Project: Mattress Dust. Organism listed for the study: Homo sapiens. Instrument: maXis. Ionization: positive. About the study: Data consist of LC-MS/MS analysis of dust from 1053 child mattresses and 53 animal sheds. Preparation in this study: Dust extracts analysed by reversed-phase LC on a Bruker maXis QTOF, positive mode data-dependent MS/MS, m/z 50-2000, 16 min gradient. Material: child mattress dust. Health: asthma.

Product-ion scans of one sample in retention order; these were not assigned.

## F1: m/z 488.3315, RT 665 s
mass/charge|I(rel) %
144.0756|7
488.3307|100

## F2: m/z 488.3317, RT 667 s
mass/charge|I(rel) %
133.0866|7
144.0789|10
177.1102|7
421.2364|8
481.2617|9
488.3311|100

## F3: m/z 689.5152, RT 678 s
mass/charge|I(rel) %
686.4521|4
689.5166|100

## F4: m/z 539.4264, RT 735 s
mass/charge|I(rel) %
539.4261|100

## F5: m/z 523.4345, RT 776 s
mass/charge|I(rel) %
522.6050|5
523.4344|100

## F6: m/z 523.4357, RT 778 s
mass/charge|I(rel) %
522.6024|7
523.4336|100
523.6034|5
